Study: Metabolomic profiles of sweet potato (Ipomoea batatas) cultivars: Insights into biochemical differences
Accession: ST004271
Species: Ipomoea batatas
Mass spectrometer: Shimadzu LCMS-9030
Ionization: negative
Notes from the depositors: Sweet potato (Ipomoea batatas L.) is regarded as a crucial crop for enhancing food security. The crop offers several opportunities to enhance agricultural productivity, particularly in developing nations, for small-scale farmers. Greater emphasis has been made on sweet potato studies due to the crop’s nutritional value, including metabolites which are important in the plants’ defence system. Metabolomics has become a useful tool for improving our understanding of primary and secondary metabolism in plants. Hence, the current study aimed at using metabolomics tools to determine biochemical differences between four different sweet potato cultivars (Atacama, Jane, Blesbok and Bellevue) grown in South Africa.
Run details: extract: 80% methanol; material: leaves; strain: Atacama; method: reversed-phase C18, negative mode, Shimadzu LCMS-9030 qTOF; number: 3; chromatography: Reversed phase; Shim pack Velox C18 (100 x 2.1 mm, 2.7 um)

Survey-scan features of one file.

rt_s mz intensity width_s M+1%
32 668.8445 1.3e3 1 56
32 754.8245 1.1e3 1 -
32 381.9280 1.1e3 3 -
32 276.9555 3.9e3 3 -
32 510.8820 3.7e3 1 48
32 538.8882 3.5e3 1 48
32 555.8626 2.9e3 1 -
32 340.9463 2.7e3 2 -
32 612.8287 1.3e3 1 -
32 392.8962 1.1e3 1 -
32 279.9165 1.1e3 1 -
32 342.9450 1.1e3 3 -
32 341.9479 1.1e3 3 -
33 278.9155 3.2e3 1 -
33 356.9205 2.7e3 1 35
33 476.8584 2.6e3 1 37
33 592.8326 2.3e3 2 -
33 362.8773 2.1e3 1 34
33 622.8502 1.9e3 1 60
33 560.8193 1.9e3 1 -
33 638.8256 1.8e3 1 46
33 408.9343 1.8e3 1 -
33 544.8447 1.6e3 1 47
33 744.7877 1.0e3 1 -
33 662.8224 1.0e3 1 -
33 346.9029 1.0e3 1 -
33 116.9861 9.9e2 3 -
33 508.8703 3.5e3 1 31
33 164.9345 2.1e3 1 -
33 610.8081 2.0e3 1 -
33 524.8432 1.9e3 1 46
33 594.8330 1.7e3 1 -
33 628.8083 1.6e3 1 -
33 630.8034 1.6e3 1 -
33 130.9831 1.5e3 3 -
33 562.8163 1.5e3 2 -
33 492.8956 1.4e3 1 44
33 576.8584 1.4e3 1 36
33 676.7959 1.4e3 1 59
33 514.8256 1.3e3 1 -
33 660.8254 1.2e3 1 -
33 444.8795 1.2e3 1 -
33 644.7823 1.1e3 1 -
33 798.7276 9.7e2 1 -
33 394.8895 3.9e3 2 25
33 310.9277 3.9e3 1 19
33 446.8391 2.1e3 1 -
33 430.8639 2.1e3 1 -
33 598.7884 2.0e3 1 -
33 378.9148 1.7e3 2 -
33 294.9531 1.5e3 1 -
33 600.7839 1.5e3 1 -
33 484.8083 1.5e3 1 -
33 712.7653 1.4e3 1 -
33 530.7997 1.4e3 1 -
33 432.8612 1.3e3 1 -
33 608.8050 1.3e3 1 -
33 448.8351 1.2e3 2 -
33 614.7630 1.2e3 1 -
33 682.7480 1.2e3 1 -
33 684.7468 1.2e3 1 -
33 326.9015 3.8e3 1 23
33 382.1360 3.2e3 2 -
33 410.8631 2.9e3 2 36
33 248.8964 2.7e3 2 21
33 400.8444 2.5e3 2 -
33 332.8586 1.7e3 2 -
33 316.8834 1.5e3 2 -
33 552.7944 1.2e3 1 -
33 232.9217 1.2e3 1 -
33 568.7711 1.2e3 1 -
33 516.8223 1.1e3 2 -
33 582.8136 1.0e3 1 -
33 500.7828 9.9e2 1 -
33 652.7314 9.6e2 1 -
33 280.9105 1.6e3 2 -
33 416.8206 1.5e3 2 -
33 336.1302 1.3e3 2 -
33 222.0375 1.1e3 1 -
33 180.9220 1.1e3 3 -
33 386.8008 9.8e2 1 -
33 454.7895 9.7e2 2 -
34 112.9850 3.3e3 2 -
34 286.8640 1.6e3 2 -
34 302.8388 1.5e3 2 -
34 384.8675 9.9e2 2 -
34 128.9591 3.7e3 2 -
34 199.0332 1.7e3 2 -
34 215.0075 1.4e3 2 -
34 296.8828 1.1e3 2 -
34 401.0163 1.3e3 3 -
34 545.1136 2.8e3 2 20
35 154.0619 2.5e3 3 -
35 471.0763 4.3e3 2 18
35 145.0615 3.1e3 3 -
35 284.0987 2.0e3 2 -
35 325.1255 1.8e3 2 -
35 119.0345 1.7e3 5 -
35 455.1010 1.2e3 2 -
35 453.1190 3.5e3 1 -
35 259.0431 1.8e3 1 -
36 253.0930 4.2e3 7 12
36 275.0175 2.1e3 2 -
36 113.0240 1.3e3 6 -
36 345.0924 1.3e3 1 -
36 523.0410 9.9e2 5 -
36 311.1095 3.5e3 2 -
36 298.1140 2.5e3 2 -
36 446.1529 2.5e3 1 -
36 460.1677 2.3e3 1 -
36 487.1784 2.1e3 1 -
36 361.0666 1.5e3 2 -
36 547.1998 1.4e3 2 -
36 104.0349 1.4e3 3 -
36 226.0650 1.2e3 8 -
36 146.0454 3.8e3 5 -
36 118.0505 2.2e3 2 -
36 132.0299 1.4e3 5 -
36 143.0347 1.4e3 5 -
36 209.0657 9.7e2 6 -
36 289.0697 3.5e3 4 -
36 447.1368 3.2e3 1 -
36 401.1305 2.7e3 2 -
36 477.1463 2.5e3 2 -
36 242.0517 2.5e3 6 -
36 445.1563 2.1e3 2 -
36 277.0330 2.1e3 7 -
36 488.1635 2.1e3 3 -
36 367.1061 2.0e3 1 -
36 105.0188 1.8e3 2 -
36 486.2201 1.3e3 1 -
36 319.0573 1.2e3 2 -
36 437.0711 1.2e3 2 -
36 285.0834 1.1e3 1 -
36 431.1412 1.1e3 1 -
36 149.0452 3.2e3 3 -
36 135.0294 2.4e3 3 -
36 491.1609 1.6e3 1 -
36 291.0667 1.5e3 2 -
36 395.0599 1.3e3 2 -
37 186.0256 1.6e3 6 -
37 415.0417 1.6e3 4 -
37 177.0402 1.1e3 7 -
37 195.0507 3.1e3 4 -
37 291.0490 3.1e3 5 -
37 347.0598 2.0e3 2 -
37 445.1203 1.5e3 3 -
37 474.1498 9.9e2 2 -
37 363.0342 3.5e3 2 21
37 507.1568 2.4e3 3 -
37 316.0886 1.0e3 6 -
37 602.1798 9.9e2 3 -
37 549.1684 2.1e3 3 26
37 587.1603 9.6e2 4 -
37 475.1313 3.0e3 3 27
37 454.1060 1.2e3 5 -
37 304.9915 1.0e3 5 -
37 337.0785 1.0e3 3 -
38 237.0616 1.1e3 5 -
38 379.1055 3.8e3 2 -
38 267.0720 2.0e3 4 -
38 533.1368 1.7e3 3 -
38 435.1260 1.7e3 4 27
38 601.1758 3.0e3 4 -
38 421.0393 2.3e3 4 -
38 173.0452 1.4e3 6 -
38 321.0634 1.2e3 3 -
38 356.9993 1.0e3 7 -
38 431.1048 3.8e3 19 -
38 326.9803 2.0e3 7 -
38 390.1102 1.1e3 3 -
39 391.1054 3.9e3 2 17
39 303.0485 1.8e3 5 -
39 223.0457 1.7e3 5 -
39 377.0493 2.2e3 6 -
39 254.0517 1.7e3 5 -
39 191.2608 1.4e3 6 -
39 289.0303 2.6e3 5 -
39 571.0926 1.2e3 12 -
39 181.0714 2.6e3 7 -
39 134.0173 2.3e3 7 -
39 259.0224 2.2e3 8 -
39 415.0059 1.6e3 10 -
39 320.9463 1.1e3 6 -
39 707.0184 1.0e3 9 -
40 219.0145 3.1e3 10 -
40 452.9774 2.2e3 12 -
40 226.9963 1.8e3 7 -
40 103.0032 1.5e3 8 -
40 241.0121 1.6e3 5 -
40 174.0122 1.3e3 7 -
40 191.3973 1.3e3 2 -
40 319.0537 1.1e3 14 -
40 663.0668 1.0e3 5 -
40 802.8968 1.4e3 5 -
40 550.9308 1.3e3 8 -
40 275.0216 2.2e3 4 -
40 191.3116 1.7e3 8 59
40 191.3621 1.3e3 2 -
41 391.0689 1.6e3 8 -
